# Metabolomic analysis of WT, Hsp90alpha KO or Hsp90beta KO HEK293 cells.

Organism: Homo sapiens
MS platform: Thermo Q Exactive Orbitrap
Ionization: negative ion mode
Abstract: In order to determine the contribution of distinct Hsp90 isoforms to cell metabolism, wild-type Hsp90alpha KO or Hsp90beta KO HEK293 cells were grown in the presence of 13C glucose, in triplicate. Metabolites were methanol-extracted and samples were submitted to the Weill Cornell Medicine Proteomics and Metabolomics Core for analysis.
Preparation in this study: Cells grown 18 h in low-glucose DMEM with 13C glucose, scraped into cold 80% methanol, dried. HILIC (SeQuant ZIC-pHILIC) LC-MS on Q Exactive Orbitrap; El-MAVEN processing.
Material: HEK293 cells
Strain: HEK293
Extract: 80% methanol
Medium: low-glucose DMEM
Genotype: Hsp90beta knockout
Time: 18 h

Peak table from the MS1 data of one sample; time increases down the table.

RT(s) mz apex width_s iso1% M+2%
522 391.154 5.6e4 12 - -
522 345.076 4.2e4 34 - -
522 225.055 4.1e4 12 - -
522 166.994 3.7e4 21 - -
522 141.092 3.5e4 79 - -
523 238.025 2.9e5 20 13 30
523 332.129 2.5e5 15 - -
523 322.078 1.7e5 19 25 -
523 405.104 1.5e5 15 26 -
523 361.141 1.0e5 10 - -
523 130.060 6.6e4 16 - -
523 586.181 6.3e4 7 - -
523 366.150 5.9e4 11 - -
523 180.056 5.7e4 14 - -
523 443.131 5.6e4 11 - -
523 278.035 5.6e4 19 - -
523 248.072 5.2e4 17 - -
523 441.081 4.6e4 11 - -
523 139.999 4.5e4 101 - -
523 256.094 4.4e4 12 - -
523 404.167 4.1e4 22 - -
523 500.126 3.9e4 7 - -
524 180.075 1.2e5 16 - -
524 180.073 1.2e5 11 - -
524 104.035 1.1e5 19 - -
524 171.078 9.7e4 20 - -
524 552.157 9.1e4 10 - -
524 300.025 7.2e4 22 - -
524 124.991 5.5e4 28 - -
524 167.065 5.2e4 22 - -
524 229.052 5.0e4 16 - -
524 541.112 4.5e4 12 - -
524 404.081 4.5e4 22 - -
524 546.140 4.3e4 7 - -
524 580.163 4.2e4 6 - -
524 154.026 3.9e4 36 - -
524 153.056 3.5e4 26 - -
524 276.054 3.4e4 10 - -
525 74.025 4.4e5 17 - -
525 293.099 2.9e5 10 14 -
525 431.104 1.0e5 15 - -
525 278.043 9.4e4 20 - -
525 84.045 6.1e4 14 - -
525 407.060 5.2e4 14 - -
525 507.091 4.8e4 15 - -
525 518.136 4.6e4 9 - -
525 150.019 4.4e4 41 - -
525 409.110 4.0e4 11 - -
525 120.829 3.8e4 10 - -
525 512.120 3.3e4 6 - -
527 203.067 2.9e5 14 11 -
527 425.088 9.2e4 11 - -
527 70.030 3.7e4 14 - -
527 209.041 3.5e4 9 - -
528 204.004 3.7e5 16 6 34
528 304.035 2.4e5 15 - -
528 144.030 2.3e5 37 - -
528 168.027 1.1e5 14 - -
528 392.168 9.3e4 12 - -
528 288.057 8.3e4 15 - -
528 266.005 6.7e4 14 - -
528 244.023 5.8e4 12 - -
528 391.067 4.9e4 9 - -
528 202.029 4.0e4 11 - -
529 344.073 2.3e5 25 - -
529 386.038 8.4e4 18 - -
529 370.060 4.4e4 13 - -
529 339.059 4.0e4 26 - -
530 310.052 1.0e5 15 - -
530 250.031 6.6e4 18 - -
530 231.006 3.6e4 62 - -
532 359.015 7.6e4 35 - -
532 119.039 5.3e4 32 - -
532 304.090 4.0e4 11 - -
533 220.996 6.2e4 63 - -
533 502.062 4.4e4 15 - -
533 366.054 3.9e4 25 - -
534 202.987 8.7e4 66 - -
534 320.028 5.3e4 27 - -
534 141.023 3.6e4 12 - -
534 150.019 3.5e4 9 - -
535 374.992 7.5e4 24 - -
535 178.978 3.7e4 55 - -
535 132.067 3.5e4 17 - -
537 189.041 8.8e4 20 - -
537 187.010 5.0e4 46 - -
538 155.002 2.5e5 12 - -
538 218.006 1.5e5 148 - -
538 168.078 1.1e5 13 - -
538 321.153 5.7e4 56 - -
538 315.026 5.2e4 13 - -
538 360.092 3.5e4 12 - -
538 97.029 3.3e4 57 - -
539 174.992 2.5e5 53 - -
539 328.125 7.1e4 17 - -
539 132.982 6.3e4 39 - -
539 334.145 5.8e4 15 - -
539 140.010 4.8e4 44 - -
539 193.013 4.1e4 13 - -
541 239.040 3.1e5 16 - -
541 155.046 3.0e5 26 8 -
541 173.093 2.2e5 13 - -
541 381.009 1.5e5 36 - -
541 233.078 8.1e4 14 - -
541 176.981 6.5e4 40 - -
541 201.088 4.6e4 17 - -
541 259.059 4.0e4 12 - -
541 397.029 3.7e4 16 - -
541 252.085 3.5e4 17 - -
541 441.018 3.4e4 31 - -
542 299.006 4.3e5 40 - -
542 230.103 3.7e5 17 11 -
542 102.056 2.6e5 21 - -
542 186.113 1.6e5 17 - -
542 321.043 1.1e5 14 - -
542 114.031 7.5e4 14 - -
542 313.114 6.4e4 17 - -
542 253.093 5.9e4 17 - -
542 279.099 3.7e4 16 - -
542 289.070 3.4e4 18 - -
543 145.062 1.0e5 14 - -
543 214.996 9.4e4 16 - -
543 194.956 5.5e4 39 - -
543 119.039 4.3e4 46 - -
543 255.096 3.5e4 16 - -
545 225.066 2.4e5 14 - -
545 186.089 1.2e5 14 - -
545 241.093 9.4e4 21 - -
545 247.113 7.2e4 14 - -
545 143.021 5.0e4 70 - -
545 246.109 4.5e4 14 - -
546 283.029 2.2e5 39 18 -
546 244.067 1.6e5 18 - -
546 250.087 1.2e5 17 - -
546 365.032 8.5e4 35 - -
546 192.034 6.8e4 38 - -
546 222.065 4.4e4 16 - -
546 356.965 4.1e4 31 - -
546 141.011 4.0e4 57 - -
547 305.023 1.1e5 36 - -
547 195.044 1.0e5 23 - -
547 244.113 7.3e4 40 - -
547 263.012 7.2e4 35 - -
547 219.978 5.8e4 44 - -
547 323.096 3.9e4 16 - -
548 192.958 1.4e5 51 - -
548 256.996 6.1e4 39 - -
548 103.015 4.8e4 13 - -
548 447.035 3.7e4 20 - -
550 223.020 3.8e5 39 - -
550 157.025 3.3e5 16 11 -
550 99.006 1.9e5 39 - -
550 173.057 1.1e5 17 - -
550 274.962 7.8e4 36 - -
550 130.061 6.1e4 32 - -
550 463.012 4.9e4 34 - -
551 300.009 4.4e4 37 - -
551 141.012 4.3e4 10 - -
552 388.131 1.8e5 16 18 -
552 143.991 1.4e5 29 - -
552 181.009 1.3e5 36 - -
552 205.083 6.5e4 16 - -
552 204.971 6.1e4 25 - -
552 260.975 3.8e4 32 - -
554 465.118 1.1e5 14 21 -
554 246.981 8.5e4 35 - -
554 119.947 6.2e4 36 - -
554 386.124 5.5e4 16 - -
554 441.073 4.5e4 16 - -
554 419.091 3.3e4 13 - -
555 134.895 7.7e4 30 - -
555 280.978 4.4e4 31 - -
556 142.020 2.3e5 283 - -
556 175.072 1.7e5 14 - -
556 227.104 4.0e4 51 - -
556 338.999 3.8e4 37 - -
556 369.099 3.3e4 13 - -
558 206.067 4.4e4 14 - -
558 352.105 4.4e4 34 - -
559 152.996 9.4e4 15 - -
559 223.994 5.4e4 13 - -
559 194.906 5.2e4 29 - -
559 388.053 4.3e4 9 - -
559 117.929 4.3e4 33 - -
559 346.118 3.7e4 13 - -
560 198.975 6.2e4 31 - -
560 306.050 5.3e4 12 - -
560 283.997 5.2e4 12 - -
560 268.024 4.9e4 12 - -
560 204.031 3.9e4 10 - -
561 181.029 4.5e5 14 4 -
561 221.997 1.8e5 13 - -
561 328.045 1.4e5 12 - -
561 322.028 1.2e5 10 - -
561 249.016 7.7e4 13 - -
561 404.031 6.9e4 14 - -
561 351.067 4.8e4 9 - -
561 304.000 4.4e4 10 - -
561 262.015 3.6e4 10 - -
561 186.021 3.4e4 9 - -
